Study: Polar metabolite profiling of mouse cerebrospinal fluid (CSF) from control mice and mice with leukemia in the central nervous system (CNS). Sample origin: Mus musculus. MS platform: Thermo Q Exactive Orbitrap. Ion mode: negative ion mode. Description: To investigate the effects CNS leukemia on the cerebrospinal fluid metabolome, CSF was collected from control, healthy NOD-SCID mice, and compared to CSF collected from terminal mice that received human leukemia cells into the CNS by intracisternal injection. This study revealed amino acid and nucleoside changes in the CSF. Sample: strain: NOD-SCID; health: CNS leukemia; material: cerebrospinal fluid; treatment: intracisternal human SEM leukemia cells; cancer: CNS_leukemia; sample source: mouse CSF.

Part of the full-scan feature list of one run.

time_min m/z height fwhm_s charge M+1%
7.24 147.066 1.7e6 8 - -
7.24 229.036 1.7e6 11 - -
7.24 437.075 1.7e6 5 - -
7.24 329.052 1.4e6 8 - -
7.24 400.056 1.4e6 7 - -
7.24 125.024 1.4e6 60 - -
7.24 188.057 1.4e6 8 - -
7.24 83.014 1.3e6 16 - -
7.24 155.035 1.2e6 64 - -
7.24 363.074 1.2e6 6 - -
7.24 73.030 1.2e6 35 - -
7.24 122.007 1.2e6 10 - -
7.24 271.057 1.1e6 5 - -
7.24 274.057 1.1e6 13 - -
7.24 152.035 1.1e6 33 - -
7.24 537.091 1.1e6 6 - -
7.24 91.249 1.1e6 8 - -
7.24 202.072 1.1e6 10 - -
7.24 569.019 1.1e6 5 - -
7.24 479.085 1.0e6 6 - -
7.24 111.020 1.0e6 13 - -
7.24 395.064 1.0e6 5 - -
7.24 361.045 9.9e5 4 - -
7.24 377.073 9.8e5 12 - -
7.24 495.080 9.2e5 9 - -
7.24 232.046 9.0e5 6 - -
7.24 231.032 9.0e5 5 - -
7.24 418.068 8.2e5 7 - -
7.24 225.041 8.1e5 11 - -
7.24 303.073 8.1e5 9 - -
7.24 579.103 7.8e5 4 - -
7.24 220.083 7.5e5 8 - -
7.24 123.015 7.5e5 6 - -
7.24 419.084 7.0e5 9 - -
7.24 102.028 7.0e5 21 - -
7.24 276.042 6.9e5 6 - -
7.24 452.041 6.9e5 6 - -
7.24 273.062 6.8e5 13 - -
7.24 345.064 6.6e5 6 - -
7.24 405.069 6.6e5 8 - -
7.24 475.091 6.4e5 5 - -
7.24 173.046 5.8e5 11 - -
7.24 246.043 5.6e5 8 - -
7.24 359.030 5.5e5 8 - -
7.24 274.038 4.8e5 3 - -
7.24 373.045 4.7e5 5 - -
7.24 257.011 4.7e5 5 - -
7.24 333.083 4.6e5 14 - -
7.24 435.095 4.5e5 6 - -
7.24 320.080 4.5e5 5 - -
7.24 168.030 4.5e5 46 - -
7.24 185.046 4.5e5 6 - -
7.24 301.067 4.4e5 6 - -
7.24 503.085 4.1e5 9 - -
7.24 505.101 4.1e5 3 - -
7.26 272.972 1.7e6 5 - -
7.26 419.051 1.7e6 6 - -
7.26 387.059 1.1e6 8 - -
7.26 394.081 1.0e6 5 - -
7.26 396.971 9.3e5 8 - -
7.26 461.061 7.9e5 5 - -
7.26 357.048 7.6e5 8 - -
7.26 241.021 7.1e5 13 - -
7.26 388.058 6.6e5 8 - -
7.26 504.987 5.5e5 6 - -
7.26 589.043 5.1e5 7 - -
7.26 409.081 4.9e5 6 - -
7.27 204.052 4.2e6 8 - -
7.27 113.024 4.2e6 10 - -
7.27 277.038 3.4e6 6 - -
7.27 419.065 3.3e6 8 - -
7.27 169.014 3.2e6 8 - -
7.27 318.051 3.0e6 5 - -
7.27 359.063 3.0e6 13 1 22
7.27 174.041 2.9e6 10 - -
7.27 593.961 2.8e6 6 1 17
7.27 276.053 2.4e6 5 - -
7.27 277.057 2.4e6 6 - -
7.27 142.015 2.2e6 10 - -
7.27 175.025 2.2e6 13 - -
7.27 199.025 2.1e6 10 - -
7.27 77.013 2.1e6 11 - -
7.27 106.981 2.0e6 6 - -
7.27 249.062 1.8e6 11 - -
7.27 301.038 1.7e6 6 - -
7.27 140.035 1.7e6 68 - -
7.27 75.011 1.6e6 6 - -
7.27 381.970 1.6e6 7 - -
7.27 202.041 1.4e6 6 - -
7.27 255.062 1.3e6 10 - -
7.27 273.073 1.3e6 12 - -
7.27 132.030 1.3e6 10 - -
7.27 203.056 1.3e6 10 - -
7.27 124.040 1.1e6 119 - -
7.27 345.047 1.1e6 24 - -
7.27 167.005 9.9e5 13 - -
7.27 157.026 9.3e5 6 - -
7.27 295.056 8.8e5 16 - -
7.27 292.068 8.1e5 10 - -
7.27 436.091 8.1e5 6 1 42
